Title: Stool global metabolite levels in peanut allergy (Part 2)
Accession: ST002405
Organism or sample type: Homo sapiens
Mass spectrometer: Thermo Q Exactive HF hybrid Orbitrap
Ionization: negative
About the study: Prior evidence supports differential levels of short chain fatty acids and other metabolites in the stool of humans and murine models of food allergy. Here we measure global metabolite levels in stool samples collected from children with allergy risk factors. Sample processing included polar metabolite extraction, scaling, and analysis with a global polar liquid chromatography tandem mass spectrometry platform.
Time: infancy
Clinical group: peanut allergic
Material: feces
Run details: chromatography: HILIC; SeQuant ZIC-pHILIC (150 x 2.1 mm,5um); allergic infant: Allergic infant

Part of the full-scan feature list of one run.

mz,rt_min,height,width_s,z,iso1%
83.0127,0.12,9.0e4,9,-,-
165.0550,0.12,8.8e4,5,-,-
136.0397,0.12,8.3e4,7,-,-
205.0347,0.12,8.0e4,9,-,-
148.0432,0.12,7.8e4,7,-,-
137.0351,0.12,7.6e4,7,-,-
85.9985,0.12,7.5e4,7,-,-
156.0659,0.12,7.1e4,5,-,-
224.1038,0.12,7.0e4,5,-,-
119.0342,0.12,6.8e4,12,-,-
139.0507,0.12,6.8e4,9,-,-
160.0611,0.12,6.5e4,7,-,-
165.0764,0.12,6.4e4,9,-,-
241.2170,0.12,6.3e4,7,-,-
299.2588,0.12,6.3e4,9,-,-
297.2431,0.12,6.3e4,11,-,-
142.0866,0.12,6.2e4,11,-,-
95.0242,0.12,5.9e4,7,-,-
169.0975,0.12,5.8e4,20,-,-
159.0659,0.12,5.7e4,10,-,-
141.0185,0.12,5.6e4,9,-,-
181.0708,0.12,5.3e4,9,-,-
164.0347,0.12,4.7e4,7,-,-
123.0557,0.12,4.6e4,12,-,-
207.0871,0.12,4.5e4,10,-,-
166.0504,0.12,4.5e4,5,-,-
99.0078,0.12,4.4e4,7,-,-
138.0191,0.12,4.2e4,10,-,-
98.0237,0.14,3.7e5,19,-,-
199.1699,0.14,3.4e5,13,1,13
125.0348,0.14,3.0e5,12,1,5
163.0606,0.14,2.2e5,12,-,-
71.0127,0.14,1.9e5,11,-,-
128.0708,0.14,1.5e5,7,-,-
129.0913,0.14,1.3e5,9,-,-
164.0710,0.14,1.3e5,12,-,-
93.0003,0.14,1.2e5,15,-,-
199.0758,0.14,1.0e5,8,-,-
110.0238,0.14,8.0e4,9,-,-
193.0714,0.14,7.7e4,9,-,-
228.1713,0.14,6.0e4,11,-,-
151.0507,0.14,5.4e4,9,-,-
125.0237,0.14,5.2e4,13,-,-
183.1134,0.14,4.9e4,6,-,-
126.0551,0.14,4.8e4,8,-,-
134.0466,0.14,4.8e4,6,-,-
113.0348,0.14,4.7e4,14,-,-
93.0167,0.14,4.6e4,8,-,-
149.0602,0.14,4.4e4,6,-,-
150.0013,0.14,4.3e4,10,-,-
92.0205,0.20,5.5e4,16,-,-
89.0084,0.23,1.2e5,13,-,-
74.0236,0.23,7.2e4,22,-,-
86.0237,0.23,6.5e4,16,-,-
112.0507,0.23,5.7e4,10,-,-
103.0391,0.27,7.2e4,12,-,-
129.0913,0.27,7.1e4,19,-,-
116.9278,0.27,5.8e4,11,-,-
83.0240,0.32,1.1e5,15,-,-
93.0179,0.32,4.4e4,6,-,-
107.0354,0.32,4.3e4,6,-,-
124.0396,0.36,5.6e4,22,-,-
92.0243,0.38,4.3e4,19,-,-
74.9896,0.40,4.5e4,28,-,-
129.1026,0.42,7.7e4,45,-,-
89.0082,0.44,6.4e4,13,-,-
89.0079,0.49,5.3e4,4,-,-
133.0862,0.53,1.2e5,28,-,-
128.0345,0.55,4.4e4,9,-,-
89.0383,0.62,4.8e4,9,-,-
129.0913,0.62,4.7e4,16,-,-
143.0708,0.68,4.6e4,26,-,-
109.0398,0.70,8.7e4,39,-,-
91.0389,0.72,1.1e5,56,-,-
107.0354,0.81,5.3e4,53,-,-
133.0862,0.94,1.2e5,10,-,-
129.0551,1.03,5.9e4,16,-,-
131.0891,1.03,4.3e4,60,-,-
114.9353,1.16,4.3e4,7,-,-
114.0551,1.18,5.6e4,51,-,-
126.0163,1.20,3.2e5,73,-,-
114.9354,1.24,4.3e4,13,-,-
98.0237,1.27,1.0e5,89,-,-
109.0398,1.29,8.0e4,22,-,-
98.0238,1.36,9.7e4,7,-,-
115.0392,1.36,5.7e4,37,-,-
129.0913,1.45,4.4e4,36,-,-
116.0708,1.47,1.3e5,14,-,-
90.9703,1.47,1.1e5,60,-,-
92.0206,1.57,6.8e4,95,-,-
92.0243,1.61,4.7e4,64,1,11
116.0708,1.65,1.4e5,69,1,5
129.0549,1.65,5.8e4,17,-,-
109.0398,1.68,6.2e4,24,-,-
103.9980,1.68,4.3e4,33,-,-
91.0389,1.70,8.6e4,67,-,-
80.0107,1.74,6.8e4,9,-,-
294.9034,1.77,1.2e5,142,-,-
122.9667,1.79,2.4e5,132,-,-
400.8676,1.79,7.3e4,149,-,-
92.0243,1.83,4.7e4,33,-,-
115.0392,1.83,4.6e4,13,-,-
90.9703,1.90,8.0e4,72,-,-
96.9687,1.97,8.1e4,92,-,-
103.9980,1.97,4.5e4,36,-,-
80.0107,2.01,7.0e4,17,-,-
129.0550,2.01,5.2e4,36,-,-
133.0862,2.03,1.5e5,116,-,-
114.9354,2.03,4.4e4,15,-,-
172.9573,2.03,4.3e4,132,-,-
162.9595,2.05,1.5e5,152,-,-
114.0552,2.10,4.2e4,26,-,-
109.0398,2.16,5.9e4,40,-,-
92.0206,2.21,7.9e4,79,-,-
334.8960,2.25,9.0e4,143,-,-
93.0178,2.27,4.4e4,36,-,-
129.0913,2.27,4.3e4,28,-,-
166.9568,2.30,2.6e5,147,-,-
228.9316,2.30,2.2e5,144,-,-
92.0243,2.38,4.6e4,27,1,14
107.0353,2.41,4.4e4,16,-,-
114.9354,2.47,4.3e4,17,-,-
115.0392,2.49,4.5e4,5,-,-
184.9674,2.52,1.2e5,134,-,-
80.0106,2.52,8.0e4,48,-,-
74.9897,2.52,7.2e4,116,-,-
272.9216,2.52,5.9e4,153,-,-
93.0003,2.52,5.5e4,118,-,-
169.0977,2.52,5.4e4,152,-,-
93.0178,2.52,4.7e4,8,-,-
103.9979,2.54,4.8e4,22,-,-
103.9980,2.65,4.3e4,15,-,-
121.0286,2.72,1.6e5,13,-,-
123.9012,2.72,4.7e4,18,-,-
129.0550,2.72,4.3e4,36,-,-
293.1327,2.75,4.5e4,10,-,-
307.1297,2.77,1.7e5,18,2,31
541.3201,2.77,1.7e5,19,-,-
481.2993,2.77,1.5e5,17,1,36
281.1221,2.77,1.2e5,18,-,-
373.1685,2.77,1.2e5,13,-,-
281.1322,2.77,1.0e5,16,2,49
314.1197,2.77,5.9e4,20,-,-
429.3738,2.77,4.8e4,15,-,-
301.1299,2.80,1.3e5,14,-,-
557.3153,2.80,1.3e5,16,1,41
302.1374,2.80,1.0e5,12,-,-
495.2783,2.80,1.0e5,18,1,39
295.1296,2.80,1.0e5,14,-,-
183.0105,2.80,7.2e4,13,-,-
279.1168,2.80,6.1e4,14,-,-
309.6466,2.80,5.5e4,8,-,-
301.1116,2.80,5.5e4,13,-,-
301.1380,2.80,4.8e4,11,-,-
289.1299,2.82,2.7e5,13,2,32
315.1272,2.82,2.1e5,22,-,-
283.1373,2.82,1.5e5,12,-,-
307.6908,2.82,1.1e5,19,-,-
294.1221,2.82,8.7e4,11,-,-
235.1699,2.82,6.7e4,69,-,-
475.3424,2.82,6.2e4,15,-,-
296.1095,2.82,5.6e4,10,-,-
555.3355,2.82,5.1e4,13,-,-
559.3321,2.82,5.0e4,13,-,-
93.0178,2.82,4.5e4,20,-,-
322.1164,2.82,4.5e4,10,-,-
248.1250,2.85,3.2e5,18,2,28
294.1037,2.85,2.4e5,13,-,-
397.2052,2.85,2.2e5,15,1,18
309.1271,2.85,2.0e5,16,-,-
409.1685,2.85,1.3e5,16,1,30
309.1532,2.85,1.2e5,13,-,-
293.6753,2.85,1.2e5,15,-,-
305.2486,2.85,1.1e5,13,-,-
573.3105,2.85,9.8e4,22,-,-
393.1744,2.85,9.6e4,15,-,-
473.1854,2.85,9.4e4,16,-,-
289.1197,2.85,9.3e4,20,2,37
323.1686,2.85,9.0e4,13,-,-
509.2567,2.85,8.2e4,19,1,47
500.3134,2.85,7.8e4,13,-,-
254.1888,2.85,7.4e4,19,-,-
413.1906,2.85,7.1e4,17,-,-
359.1533,2.85,6.0e4,13,-,-
542.3237,2.85,5.4e4,16,-,-
556.3025,2.85,5.4e4,15,-,-
537.2891,2.85,5.0e4,13,-,-
575.3259,2.85,4.9e4,10,-,-
151.0393,2.85,4.9e4,7,-,-
329.2481,2.85,4.8e4,13,-,-
569.3157,2.85,4.4e4,13,-,-
277.2172,2.88,3.0e5,16,-,-
295.1371,2.88,1.3e5,12,1,31
310.1350,2.88,1.1e5,22,-,-
302.1196,2.88,9.3e4,16,2,36
319.6903,2.88,9.1e4,21,-,-
497.2578,2.88,9.0e4,20,-,-
240.6294,2.88,8.9e4,9,-,-
374.2449,2.88,8.3e4,11,-,-
247.6371,2.88,7.1e4,13,-,-
253.2172,2.88,7.1e4,13,-,-
599.3078,2.88,7.0e4,12,-,-
387.1842,2.88,6.1e4,11,-,-
270.1382,2.88,5.9e4,13,-,-
302.1009,2.88,5.7e4,17,-,-
281.3335,2.88,5.0e4,10,-,-
283.6621,2.88,4.8e4,11,-,-
425.1635,2.91,1.7e5,16,-,-
257.1003,2.91,1.5e5,12,-,-
317.1429,2.91,1.3e5,16,-,-
648.3653,2.91,9.8e4,11,-,-
476.2757,2.91,9.2e4,12,-,-
215.0918,2.91,8.3e4,11,-,-
269.1489,2.91,7.6e4,11,-,-
269.2125,2.91,6.6e4,15,-,-
462.2606,2.91,6.3e4,9,-,-
315.6281,2.91,6.1e4,18,-,-
310.1657,2.91,5.6e4,9,-,-
363.1924,2.94,3.0e5,14,-,-
499.3099,2.94,2.6e5,17,-,-
253.1681,2.94,2.6e5,16,-,-
511.2734,2.94,2.2e5,22,-,-
493.3535,2.94,2.1e5,18,-,-
264.1384,2.94,2.1e5,35,2,38
380.3117,2.94,2.1e5,16,2,38
293.1758,2.94,1.8e5,11,-,-
527.2682,2.94,1.7e5,16,-,-
253.1808,2.94,1.6e5,20,-,-
555.2994,2.94,1.5e5,20,-,-
256.2363,2.94,1.5e5,17,-,-
309.1453,2.94,1.3e5,18,-,-
273.0803,2.94,1.2e5,16,2,31
257.1028,2.94,1.2e5,13,-,-
323.1241,2.94,1.2e5,18,-,-
316.1166,2.94,1.2e5,15,-,-
325.1403,2.94,1.0e5,12,-,-
286.1062,2.94,1.0e5,16,-,-
553.3208,2.94,1.0e5,19,1,55
297.1172,2.94,9.6e4,16,-,-
489.3220,2.94,9.2e4,13,-,-
433.2956,2.94,9.1e4,17,-,-
320.6986,2.94,9.0e4,13,-,-
447.2748,2.94,8.3e4,16,-,-
274.1407,2.94,8.2e4,14,-,-
309.6288,2.94,8.0e4,18,-,-
521.3122,2.94,8.0e4,25,-,-
551.3045,2.94,7.8e4,13,-,-
294.6056,2.94,7.8e4,13,-,-
260.1253,2.94,7.4e4,16,-,-
567.3001,2.94,7.2e4,12,-,-
417.2281,2.94,7.1e4,10,-,-
543.2633,2.94,7.0e4,16,-,-
481.3536,2.94,6.1e4,18,-,-
507.3443,2.94,5.9e4,13,-,-
513.2525,2.94,5.6e4,9,-,-
311.2228,2.97,3.5e5,18,-,-
226.1728,2.97,3.3e5,9,2,26
529.2839,2.97,3.2e5,16,1,32
247.1353,2.97,3.1e5,14,-,-
240.1275,2.97,2.9e5,14,-,-
254.6227,2.97,2.8e5,11,-,-
272.1360,2.97,2.8e5,14,2,39
491.3374,2.97,2.7e5,15,1,35
285.1435,2.97,2.5e5,12,2,52
315.2539,2.97,2.5e5,16,-,-
419.2802,2.97,2.5e5,12,-,-
275.1942,2.97,2.0e5,18,-,-
309.2069,2.97,1.7e5,14,-,-
275.1485,2.97,1.6e5,16,-,-
293.2123,2.97,1.5e5,14,-,-
431.5260,2.97,1.5e5,27,-,-
369.1739,2.97,1.5e5,14,-,-
350.1652,2.97,1.5e5,18,-,-
267.1966,2.97,1.3e5,14,-,-
333.2071,2.97,1.3e5,11,-,-
305.6750,2.97,1.3e5,22,-,-
279.6141,2.97,1.2e5,12,-,-
505.3172,2.97,1.1e5,19,-,-
256.1228,2.97,1.1e5,19,-,-
475.3060,2.97,1.1e5,14,-,-
265.1806,2.97,1.1e5,16,-,-
477.3583,2.97,1.0e5,15,-,-
314.6803,2.97,1.0e5,22,-,-
271.2278,2.97,9.8e4,11,-,-
265.1082,2.97,9.8e4,9,-,-
783.3411,2.97,9.5e4,7,-,-
275.1304,2.97,7.6e4,18,-,-
276.1563,2.97,7.4e4,21,-,-
337.2384,2.97,5.8e4,9,-,-
254.1397,2.99,3.1e5,12,-,-
239.1196,2.99,2.8e5,18,2,32
240.1730,2.99,2.5e5,16,2,28
256.1408,2.99,2.4e5,19,2,34
507.3322,2.99,2.3e5,19,1,40
367.1871,2.99,2.3e5,11,-,-
449.2906,2.99,1.9e5,29,-,-
380.0412,2.99,1.9e5,18,2,32
266.6065,2.99,1.8e5,14,-,-
224.0963,2.99,1.8e5,9,-,-
283.1459,2.99,1.7e5,18,-,-
380.3078,2.99,1.6e5,16,2,47
455.2473,2.99,1.6e5,14,-,-
275.1134,2.99,1.6e5,12,-,-
185.1542,2.99,1.5e5,11,-,-
494.3566,2.99,1.4e5,9,-,-
276.1386,2.99,1.4e5,12,-,-
291.1245,2.99,1.4e5,13,-,-
479.3374,2.99,1.4e5,35,-,-
515.2680,2.99,1.4e5,12,-,-
296.1499,2.99,1.3e5,11,-,-
126.0164,2.99,1.3e5,16,-,-
303.2329,2.99,1.3e5,15,-,-
317.1247,2.99,1.2e5,19,-,-
239.0750,2.99,1.2e5,18,-,-
171.1783,2.99,1.1e5,15,-,-
324.1324,2.99,1.1e5,17,-,-
282.1385,2.99,1.1e5,24,-,-
266.1887,2.99,1.1e5,16,-,-
261.1600,2.99,1.1e5,20,-,-
515.2320,2.99,1.0e5,18,-,-
505.3537,2.99,1.0e5,12,-,-
267.1331,2.99,1.0e5,17,-,-
214.1116,2.99,1.0e5,9,-,-
327.6882,2.99,1.0e5,24,-,-
246.1276,2.99,8.8e4,11,-,-
285.2072,2.99,8.7e4,14,-,-
346.2020,2.99,8.5e4,9,-,-
311.1063,2.99,7.9e4,9,-,-
510.3510,2.99,7.7e4,17,-,-
286.0906,2.99,7.6e4,12,-,-
299.1595,2.99,7.6e4,24,-,-
230.1597,2.99,7.0e4,16,-,-
225.1855,2.99,6.9e4,12,-,-
262.1678,3.03,3.5e5,20,2,31
226.0500,3.03,3.3e5,12,2,31
363.2175,3.03,3.1e5,16,1,35
187.1335,3.03,2.1e5,11,-,-
232.1119,3.03,1.8e5,17,-,-
266.6373,3.03,1.6e5,18,-,-
412.1794,3.03,1.4e5,11,-,-
287.2228,3.03,1.4e5,14,-,-
276.1835,3.03,1.4e5,16,-,-
525.3434,3.03,1.4e5,26,-,-
306.6830,3.03,1.1e5,19,-,-
215.1648,3.03,9.8e4,20,-,-
315.6880,3.03,9.3e4,12,-,-
276.2015,3.03,8.6e4,22,-,-
252.6743,3.03,7.6e4,18,-,-
91.0389,3.03,7.3e4,23,-,-
291.6595,3.03,6.8e4,27,-,-
261.6351,3.03,5.6e4,12,-,-
226.1751,3.06,2.2e5,7,-,-
199.2221,3.06,2.0e5,16,-,-
153.1279,3.06,1.9e5,11,-,-
213.1491,3.06,1.9e5,28,-,-
477.3219,3.06,1.8e5,27,-,-
253.1173,3.06,1.5e5,9,-,-
545.2793,3.06,1.4e5,26,-,-
292.6673,3.06,1.3e5,18,-,-
133.0863,3.06,1.2e5,20,-,-
228.1177,3.06,1.2e5,14,-,-
327.2177,3.06,1.2e5,17,-,-
213.0856,3.06,1.1e5,11,-,-
239.0850,3.06,1.1e5,18,-,-
247.1172,3.06,1.1e5,22,-,-
282.1711,3.06,1.1e5,11,-,-
571.2951,3.06,9.1e4,21,-,-
204.1440,3.06,7.4e4,17,-,-
268.1231,3.06,5.5e4,18,-,-
305.1758,3.09,3.4e5,13,-,-
298.1448,3.09,2.8e5,13,-,-
262.1861,3.09,2.7e5,24,2,33
226.1569,3.09,2.7e5,22,-,-
169.1228,3.09,1.5e5,11,-,-
349.2019,3.09,1.5e5,20,-,-
277.9079,3.09,1.4e5,11,-,-
259.1915,3.09,1.4e5,17,-,-
435.2752,3.09,1.4e5,26,-,-
251.1650,3.09,1.4e5,26,-,-
87.0441,3.09,1.3e5,11,-,-
219.1039,3.09,1.3e5,17,-,-
523.3274,3.09,1.2e5,22,-,-
384.1485,3.09,1.1e5,11,-,-
323.1610,3.09,1.0e5,11,-,-
344.1564,3.09,1.0e5,17,-,-
307.1191,3.09,9.8e4,11,-,-
101.0597,3.09,9.4e4,15,-,-
232.0775,3.09,8.7e4,13,-,-
451.2162,3.09,8.1e4,16,-,-
269.1306,3.09,8.0e4,22,-,-
301.6725,3.09,7.8e4,17,-,-
353.2333,3.09,7.0e4,15,-,-
455.2371,3.09,4.8e4,16,-,-
387.2539,3.12,2.8e5,18,-,-
225.1492,3.12,2.2e5,30,2,35
215.1283,3.12,1.8e5,17,-,-
224.0966,3.12,1.7e5,9,-,-
304.1165,3.12,1.5e5,28,-,-
509.3481,3.12,1.4e5,24,-,-
121.0286,3.12,1.3e5,27,-,-
